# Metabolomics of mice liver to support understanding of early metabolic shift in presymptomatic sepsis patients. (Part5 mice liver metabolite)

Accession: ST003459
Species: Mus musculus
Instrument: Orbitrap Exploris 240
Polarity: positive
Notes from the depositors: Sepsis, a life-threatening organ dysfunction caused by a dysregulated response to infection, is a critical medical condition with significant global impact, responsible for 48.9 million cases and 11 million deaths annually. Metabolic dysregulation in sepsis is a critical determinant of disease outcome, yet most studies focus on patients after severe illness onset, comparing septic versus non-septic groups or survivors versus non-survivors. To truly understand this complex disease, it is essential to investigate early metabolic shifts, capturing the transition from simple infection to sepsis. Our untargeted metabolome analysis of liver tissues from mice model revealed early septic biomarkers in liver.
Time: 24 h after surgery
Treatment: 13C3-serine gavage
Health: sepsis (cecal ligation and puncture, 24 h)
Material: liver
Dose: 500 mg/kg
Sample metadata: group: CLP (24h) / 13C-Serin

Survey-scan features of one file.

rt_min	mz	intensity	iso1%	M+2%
10.96	551.345	9.1e5	65	-
10.96	399.358	4.6e5	24	-
10.97	470.812	1.3e6	-	-
10.97	483.816	1.2e6	-	-
10.97	517.838	9.0e5	-	-
10.97	294.920	8.3e5	-	-
10.97	453.785	8.2e5	-	-
10.97	507.793	7.3e5	-	-
10.97	521.773	6.5e5	-	-
10.97	501.826	6.4e5	-	-
10.97	488.822	6.2e5	-	-
10.97	584.437	2.6e5	28	-
10.97	481.818	2.1e5	-	-
10.97	502.838	2.0e5	-	-
10.98	776.573	2.4e5	-	-
10.99	529.332	8.2e5	59	-
11.00	732.547	3.1e5	47	-
11.02	507.319	5.7e5	63	-
11.02	540.411	2.6e5	37	-
11.02	584.473	1.9e5	-	-
11.03	253.214	7.0e5	15	-
11.03	688.521	5.2e5	31	-
11.03	255.232	4.4e5	-	-
11.03	237.221	2.0e5	-	-
11.04	485.306	3.8e5	-	-
11.06	644.494	6.8e5	34	-
11.06	952.578	2.0e5	69	-
11.07	496.384	2.0e5	-	-
11.10	496.340	1.1e6	27	-
11.10	600.468	8.7e5	31	-
11.10	908.552	3.4e5	68	-
11.10	429.240	1.9e5	-	-
11.11	71.086	2.3e5	-	-
11.12	413.266	1.1e6	27	-
11.12	556.442	9.5e5	31	-
11.13	864.526	3.7e5	53	-
11.13	312.362	2.1e5	-	-
11.14	512.416	1.1e6	32	9
11.18	468.389	1.3e6	27	-
11.18	820.499	4.0e5	63	18
11.19	292.285	3.3e5	-	-
11.19	297.240	2.4e5	-	-
11.20	654.332	1.8e6	34	8
11.20	424.363	1.4e6	26	-
11.20	659.287	3.0e5	-	-
11.20	637.305	2.5e5	33	-
11.21	776.474	4.5e5	58	-
11.22	380.337	9.5e5	20	-
11.22	363.311	6.2e5	21	-
11.23	319.284	1.1e6	21	-
11.23	336.311	7.7e5	15	-
11.24	540.410	2.4e5	36	-
11.26	732.447	4.0e5	51	-
11.28	269.248	3.5e5	-	-
11.31	688.421	3.0e5	51	-
11.31	280.263	2.1e5	-	-
11.32	644.395	2.5e5	-	-
11.33	683.293	6.3e5	-	-
11.35	503.822	1.8e6	-	-
11.35	507.794	5.0e5	-	-
11.35	294.920	4.6e5	-	-
11.35	481.817	1.8e5	-	-
11.38	682.290	2.0e6	-	-
11.41	289.274	1.9e5	-	-
11.42	677.335	1.7e6	27	-
11.42	503.822	1.6e6	-	-
11.42	294.920	1.4e6	-	-
11.42	660.308	1.0e6	-	-
11.42	471.796	9.6e5	-	-
11.42	470.812	7.8e5	-	-
11.42	507.793	4.9e5	-	-
11.42	521.773	4.6e5	-	-
11.42	790.590	2.0e5	-	-
11.43	746.563	2.7e5	49	-
11.44	702.536	4.7e5	38	-
11.45	548.452	2.2e5	-	-
11.46	377.266	2.2e5	-	-
11.46	355.285	1.8e5	-	-
11.47	513.415	1.8e5	-	-
11.48	485.811	1.0e6	-	-
11.48	658.510	6.1e5	40	-
11.48	503.822	5.2e5	-	-
11.48	471.795	3.1e5	-	-
11.48	661.312	3.0e5	-	-
11.51	698.264	8.8e5	33	-
11.51	614.484	7.8e5	36	-
11.52	553.407	4.9e5	-	-
11.55	570.458	9.6e5	32	-
11.56	526.431	8.9e5	34	-
11.60	522.355	6.1e5	32	-
11.60	735.573	2.4e5	-	-
11.62	482.405	9.4e5	26	-
11.65	438.379	6.7e5	29	-
11.65	734.570	4.4e5	-	-
11.65	371.363	2.6e5	-	-
11.65	394.353	2.6e5	27	-
11.65	427.378	2.5e5	-	-
11.65	272.258	2.3e5	-	-
11.66	255.232	4.6e5	20	-
11.67	503.822	1.6e6	-	-
